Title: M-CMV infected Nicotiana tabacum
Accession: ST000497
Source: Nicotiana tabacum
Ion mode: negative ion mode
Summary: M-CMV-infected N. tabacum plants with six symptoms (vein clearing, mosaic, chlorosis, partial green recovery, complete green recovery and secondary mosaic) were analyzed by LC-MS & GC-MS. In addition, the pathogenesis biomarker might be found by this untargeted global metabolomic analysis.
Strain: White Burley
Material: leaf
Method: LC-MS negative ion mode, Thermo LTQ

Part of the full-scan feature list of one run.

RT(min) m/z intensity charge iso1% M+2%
3.17 538.9 1.2e3 - - -
3.17 770.1 1.1e3 - - -
3.17 771.8 1.1e3 - - -
3.17 341.9 1.1e3 - - -
3.17 302.0 9.6e2 - - -
3.17 430.3 9.4e2 - - -
3.17 514.2 7.2e2 - - -
3.17 469.2 6.9e2 - - -
3.17 361.4 6.5e2 - - -
3.17 422.1 5.9e2 - - -
3.17 542.1 5.7e2 - - -
3.17 323.1 5.4e2 - - -
3.17 550.3 5.2e2 - - -
3.17 854.3 5.1e2 - - -
3.18 507.1 4.3e3 1 41 -
3.18 998.9 4.1e3 1 39 -
3.18 305.0 1.8e3 - - -
3.18 768.0 1.6e3 - - -
3.18 709.4 1.5e3 - - -
3.18 529.1 1.5e3 - - -
3.18 775.9 1.4e3 - - -
3.18 766.0 1.1e3 1 47 -
3.18 471.0 9.3e2 - - -
3.18 525.0 8.8e2 - - -
3.18 570.6 8.7e2 - - -
3.18 389.2 8.5e2 - - -
3.18 521.2 7.4e2 - - -
3.18 427.2 6.9e2 - - -
3.18 506.4 5.4e2 - - -
3.18 541.1 5.4e2 - - -
3.19 228.1 4.9e3 - - -
3.19 625.1 4.3e3 - - -
3.19 716.4 3.4e3 1 35 12
3.19 723.3 1.3e3 1 40 -
3.19 468.5 1.0e3 - - -
3.19 424.2 8.3e2 - - -
3.19 388.4 8.0e2 - - -
3.19 629.3 8.0e2 - - -
3.19 569.4 7.6e2 - - -
3.19 391.3 7.6e2 - - -
3.19 470.4 7.0e2 - - -
3.19 526.1 6.9e2 - - -
3.19 358.6 5.2e2 - - -
3.19 495.3 5.1e2 - - -
3.20 725.3 3.7e3 1 45 -
3.20 543.2 1.4e3 - - -
3.20 310.1 7.0e2 - - -
3.20 412.1 5.5e2 - - -
3.20 144.2 1.5e3 - - -
3.20 321.2 1.1e3 1 34 -
3.20 317.2 1.0e3 - - -
3.20 456.9 9.6e2 1 37 -
3.20 160.2 8.4e2 - - -
3.20 405.3 8.0e2 - - -
3.20 311.2 7.8e2 - - -
3.20 411.1 7.2e2 - - -
3.20 459.2 6.4e2 - - -
3.20 443.4 5.3e2 - - -
3.21 313.1 1.3e3 - - -
3.21 275.1 1.2e3 - - -
3.21 416.3 9.3e2 - - -
3.21 765.2 7.1e2 - - -
3.22 467.3 1.5e3 - - -
3.22 684.4 1.2e3 1 53 -
3.22 399.2 1.2e3 - - -
3.22 238.5 9.6e2 - - -
3.22 333.1 7.7e2 - - -
3.22 398.2 6.1e2 - - -
3.22 236.3 5.9e2 - - -
3.23 398.9 1.4e3 - - -
3.23 237.1 1.3e3 - - -
3.23 423.3 8.1e2 - - -
3.23 401.2 7.6e2 - - -
3.24 720.3 1.5e3 1 51 -
3.24 348.6 1.5e3 - - -
3.24 657.4 1.1e3 - - -
3.24 693.2 8.1e2 1 46 -
3.24 658.4 7.4e2 1 61 -
3.24 981.2 5.9e2 - - -
3.24 357.0 5.8e2 - - -
3.24 983.2 5.5e2 - - -
3.25 571.1 2.6e3 1 38 -
3.25 557.2 1.3e3 1 28 -
3.25 573.2 1.2e3 - - -
3.25 349.1 1.2e3 - - -
3.25 315.0 9.0e2 - - -
3.25 364.2 6.5e2 - - -
3.25 736.3 5.1e2 - - -
3.25 413.3 2.1e3 1 22 -
3.25 597.4 8.5e2 - - -
3.25 523.1 7.1e2 - - -
3.25 456.6 6.3e2 - - -
3.25 585.1 5.6e2 - - -
3.26 731.1 3.6e3 1 24 18
3.26 451.3 1.3e3 1 36 29
3.26 871.4 9.0e2 1 83 -
3.26 596.7 7.7e2 - - -
3.26 350.3 6.8e2 - - -
3.26 445.2 5.1e2 - - -
3.27 670.2 1.1e3 1 45 -
3.27 821.4 1.0e3 - - -
3.27 317.5 7.0e2 - - -
3.27 579.2 6.6e2 - - -
3.27 580.2 6.1e2 - - -
3.27 581.2 6.0e2 - - -
3.27 206.2 5.6e2 - - -
3.27 480.3 5.3e2 - - -
3.28 907.1 8.2e2 1 56 -
3.30 425.3 1.2e3 - - -
3.30 251.0 1.0e3 - - -
3.30 209.1 6.9e2 - - -
3.30 475.4 1.3e3 - - -
3.30 339.0 5.8e2 - - -
3.31 518.7 2.5e3 - - -
3.31 429.2 1.9e3 1 32 -
3.31 417.3 1.6e3 - - -
3.31 562.8 7.0e2 - - -
3.31 520.0 7.0e2 - - -
3.31 457.2 5.3e2 - - -
3.32 521.1 4.0e3 - - -
3.32 401.2 2.0e3 - - -
3.32 421.2 8.6e2 - - -
3.32 379.3 6.7e2 - - -
3.32 703.3 6.1e2 1 57 -
3.32 372.2 5.6e2 - - -
3.32 674.4 5.3e2 - - -
3.33 837.4 4.0e3 1 47 20
3.33 804.2 2.9e3 1 46 -
3.33 672.8 8.3e2 - - -
3.33 317.2 7.1e2 - - -
3.33 323.2 6.4e2 - - -
3.33 682.0 6.0e2 - - -
3.34 476.4 1.0e3 - - -
3.34 325.2 5.2e2 - - -
3.35 700.4 1.2e3 - - -
3.35 686.4 8.3e2 - - -
3.35 717.3 7.6e2 - - -
3.35 618.2 6.4e2 - - -
3.35 106.0 6.4e2 - - -
3.35 477.3 5.8e2 - - -
3.35 449.2 5.7e2 - - -
3.36 415.3 1.9e3 1 37 -
3.36 481.3 7.3e2 - - -
3.36 315.0 6.7e2 - - -
3.36 400.2 5.9e2 - - -
3.36 441.4 2.8e3 1 30 -
3.36 265.2 1.3e3 - - -
3.36 208.1 9.7e2 - - -
3.36 420.3 7.0e2 - - -
3.36 695.5 6.7e2 - - -
3.36 463.4 5.8e2 - - -
3.37 520.8 3.0e3 1 39 -
3.37 197.0 2.7e3 - - -
3.37 791.3 1.5e3 - - -
3.37 322.1 7.0e2 - - -
3.37 602.4 6.7e2 1 60 -
3.37 295.2 5.9e2 - - -
3.38 431.1 3.6e3 1 25 -
3.38 385.2 8.2e2 - - -
3.38 272.2 6.3e2 - - -
3.38 447.5 5.4e2 - - -
3.38 435.1 5.4e2 - - -
3.39 430.5 9.0e2 - - -
3.39 392.3 7.2e2 - - -
3.40 240.0 1.8e3 - - -
3.40 825.3 7.9e2 - - -
3.40 357.0 7.4e2 - - -
3.40 439.2 6.1e2 - - -
3.41 300.1 2.5e3 - - -
3.41 96.2 1.5e3 - - -
3.41 223.0 1.4e3 - - -
3.41 206.4 9.0e2 - - -
3.42 819.3 9.6e2 1 81 -
3.42 979.2 8.4e2 - - -
3.42 595.3 5.8e2 - - -
3.43 921.1 1.2e3 - - -
3.43 428.3 6.0e2 - - -
3.44 245.0 3.2e3 - - -
3.44 243.0 2.9e3 - - -
3.45 454.4 1.3e3 - - -
3.45 709.4 8.6e2 - - -
3.45 263.1 8.6e2 - - -
3.45 569.3 8.2e2 1 53 -
3.45 532.3 6.8e2 - - -
3.45 533.1 5.3e2 - - -
3.46 343.2 3.0e3 1 23 -
3.46 297.2 1.1e3 - - -
3.46 479.4 9.5e2 - - -
3.46 539.1 9.2e2 - - -
3.46 393.3 6.6e2 - - -
3.46 406.2 6.1e2 - - -
3.46 859.3 5.8e2 - - -
3.47 317.3 2.8e3 - - -
3.47 402.1 2.0e3 1 41 -
3.47 221.0 1.7e3 - - -
3.47 404.1 1.2e3 - - -
3.47 477.1 1.0e3 - - -
3.47 518.1 6.6e2 - - -
3.47 369.1 6.6e2 - - -
3.47 955.1 6.4e2 - - -
3.47 307.2 5.8e2 - - -
3.47 775.5 5.5e2 - - -
3.47 455.2 2.3e3 - - -
3.47 252.0 1.8e3 - - -
3.47 410.4 9.1e2 - - -
3.47 803.4 6.3e2 - - -
3.48 142.1 3.4e3 - - -
3.48 141.1 1.2e3 - - -
3.48 407.1 5.4e2 - - -
3.49 444.4 2.0e3 1 41 -
3.49 514.3 1.1e3 1 37 -
3.49 560.6 5.9e2 - - -
3.50 355.0 3.6e3 1 17 -
3.50 519.1 3.0e3 1 38 23
3.50 516.5 8.8e2 - - -
3.50 337.2 8.7e2 - - -
3.50 390.2 6.9e2 - - -
3.50 578.3 6.8e2 - - -
3.50 560.3 6.6e2 - - -
3.50 550.4 6.1e2 - - -
3.50 581.2 6.0e2 - - -
3.50 364.5 5.4e2 - - -
3.50 557.3 5.3e2 - - -
3.51 601.1 1.5e3 1 36 -
3.51 505.5 7.6e2 - - -
3.51 525.3 7.1e2 - - -
3.52 625.2 3.0e3 1 38 20
3.52 250.3 1.7e3 - - -
3.52 549.3 1.5e3 - - -
3.52 684.4 1.2e3 1 47 -
3.52 456.1 1.1e3 - - -
3.52 506.2 1.0e3 - - -
3.52 647.2 9.8e2 1 47 -
3.52 457.1 6.6e2 - - -
3.52 378.4 6.4e2 - - -
3.52 458.2 6.4e2 - - -
3.53 442.3 2.2e3 - - -
3.53 154.1 1.4e3 - - -
3.53 383.2 8.2e2 - - -
3.53 669.2 5.5e2 - - -
3.54 343.2 2.1e3 - - -
3.54 321.3 9.5e2 - - -
3.54 330.0 7.8e2 - - -
3.54 509.4 7.5e2 - - -
3.54 328.3 7.0e2 - - -
3.54 440.3 5.2e2 - - -
3.55 884.4 1.4e3 1 33 -
3.55 178.3 1.3e3 - - -
3.55 334.3 7.2e2 - - -
3.55 391.2 6.9e2 - - -
3.56 239.0 1.5e3 - - -
3.56 314.3 1.2e3 - - -
3.56 483.2 8.8e2 - - -
3.56 491.5 7.8e2 1 47 -
3.56 698.0 6.6e2 - - -
3.57 241.0 2.5e3 - - -
3.57 243.0 2.4e3 - - -
3.57 435.2 8.9e2 - - -
3.57 272.9 8.1e2 - - -
3.57 206.3 7.2e2 - - -
3.57 839.5 7.1e2 - - -
3.57 325.1 6.7e2 - - -
3.57 515.3 6.4e2 - - -
3.57 436.3 5.1e2 - - -
3.57 286.1 8.2e2 - - -
3.57 675.4 6.7e2 - - -
3.57 370.3 5.9e2 - - -
3.57 643.2 5.2e2 - - -
3.57 577.2 5.1e2 - - -
3.58 507.4 1.7e3 1 30 -
3.58 490.5 1.4e3 - - -
3.58 432.4 9.9e2 - - -
3.58 585.2 6.4e2 - - -
3.58 573.2 6.1e2 - - -
3.58 626.7 5.3e2 - - -
3.59 449.2 1.2e3 1 36 -
3.59 518.5 1.2e3 - - -
3.59 522.3 1.0e3 - - -
3.59 623.4 9.5e2 1 53 -
3.59 323.2 8.3e2 - - -
3.59 238.3 6.6e2 - - -
3.59 523.4 6.4e2 - - -
3.59 335.1 6.0e2 - - -
3.59 383.0 5.4e2 - - -
3.59 541.4 5.3e2 - - -
3.59 731.2 5.1e2 - - -
3.60 519.0 2.0e3 - - -
3.60 608.5 1.8e3 1 39 23
3.60 851.3 1.7e3 - - -
3.60 258.9 5.7e2 - - -
3.60 140.1 5.6e2 - - -
3.61 983.3 3.1e3 1 59 26
3.61 424.2 2.2e3 1 41 -
3.61 156.1 6.1e2 - - -
3.61 938.3 5.6e2 - - -
3.61 470.5 5.6e2 - - -
3.61 616.4 5.6e2 - - -
3.62 789.2 1.7e3 - - -
3.62 373.2 1.0e3 - - -
3.62 451.3 1.0e3 - - -
3.62 535.3 9.8e2 - - -
3.62 400.4 6.0e2 - - -
3.62 356.6 5.7e2 - - -
3.62 833.1 5.7e2 - - -
3.62 566.9 5.2e2 - - -
3.62 160.2 8.9e2 - - -
3.62 657.2 6.7e2 - - -
3.62 474.4 5.9e2 - - -
3.62 579.4 5.3e2 - - -
3.63 456.5 1.2e3 - - -
3.63 852.4 1.2e3 - - -
3.63 315.1 1.0e3 - - -
3.63 565.4 5.7e2 - - -
3.63 455.5 5.1e2 - - -
3.64 228.2 3.9e3 - - -
3.64 215.2 1.6e3 - - -
3.64 379.2 7.3e2 - - -
3.64 410.4 5.1e2 - - -
3.65 468.4 1.2e3 - - -
3.65 371.3 1.0e3 - - -
3.65 859.2 9.7e2 - - -
3.65 867.2 8.2e2 - - -
3.65 393.3 6.6e2 - - -
3.65 493.2 6.0e2 - - -
3.66 895.4 3.0e3 1 53 18
3.66 842.6 2.2e3 - - -
3.66 856.6 1.9e3 - - -
3.66 858.6 1.6e3 - - -
3.66 885.1 1.6e3 1 48 -
3.66 883.3 1.4e3 - - -
3.66 291.2 1.3e3 - - -
3.66 443.3 9.8e2 - - -
3.66 461.3 9.2e2 - - -
3.66 948.5 7.6e2 - - -
3.66 881.2 5.7e2 - - -
3.66 903.2 5.5e2 - - -
3.66 477.4 5.3e2 - - -
3.67 483.4 1.4e3 - - -
3.67 865.0 1.3e3 1 71 -
3.67 705.5 9.3e2 1 46 -
3.67 874.3 6.1e2 - - -
3.67 375.2 6.1e2 - - -
3.67 669.4 5.4e2 - - -
3.67 352.4 5.4e2 - - -
3.67 758.4 5.3e2 - - -
3.67 446.3 3.0e3 1 31 -
3.67 258.3 1.0e3 - - -
3.67 598.1 9.2e2 - - -
3.67 585.3 8.1e2 1 50 -
3.67 376.3 7.5e2 - - -
3.67 326.2 7.1e2 - - -
3.67 407.3 6.9e2 - - -
3.68 221.1 2.9e3 - - -
3.68 720.4 2.5e3 1 41 -
3.68 603.1 2.4e3 1 35 -
3.68 324.2 1.5e3 - - -
3.68 499.2 1.3e3 1 42 -
3.68 806.5 5.2e2 - - -
3.69 837.4 2.1e3 1 41 -
3.69 488.5 1.5e3 - - -
3.69 742.3 1.3e3 1 54 -
3.69 420.3 1.1e3 - - -
3.69 426.3 1.1e3 1 44 -
3.69 222.2 8.0e2 - - -
3.69 348.6 7.8e2 - - -
3.69 764.3 7.0e2 - - -
3.69 666.5 6.1e2 1 69 -
3.69 388.4 6.0e2 - - -
3.69 305.1 5.1e2 - - -
3.70 481.3 1.9e3 1 41 -
3.70 349.3 7.3e2 - - -
3.70 350.3 7.2e2 - - -
3.70 673.3 5.9e2 - - -
3.70 849.4 5.7e2 - - -
3.71 236.3 7.2e2 - - -
3.71 217.0 6.5e2 - - -
3.72 819.2 1.7e3 - - -
3.72 160.2 1.1e3 - - -
3.72 388.9 7.5e2 - - -
3.72 268.1 6.4e2 - - -
3.72 317.2 6.2e2 - - -
3.72 266.2 5.4e2 - - -
3.72 462.5 5.3e2 - - -
3.72 582.0 5.3e2 - - -
3.73 463.2 3.1e3 1 24 19
3.73 509.3 1.9e3 1 35 -
3.73 891.0 1.0e3 1 58 -
3.73 485.3 6.0e2 - - -
3.73 501.0 5.9e2 - - -
3.73 323.2 5.7e2 - - -
3.73 348.2 5.6e2 - - -
3.73 491.3 5.1e2 - - -
3.73 341.2 2.3e3 1 36 -
3.73 425.2 9.5e2 - - -
3.73 884.6 7.7e2 - - -
3.73 400.3 6.3e2 - - -
3.73 423.1 5.9e2 - - -
3.73 486.4 5.2e2 - - -
3.74 405.2 1.5e3 1 33 -
3.74 317.6 6.9e2 - - -
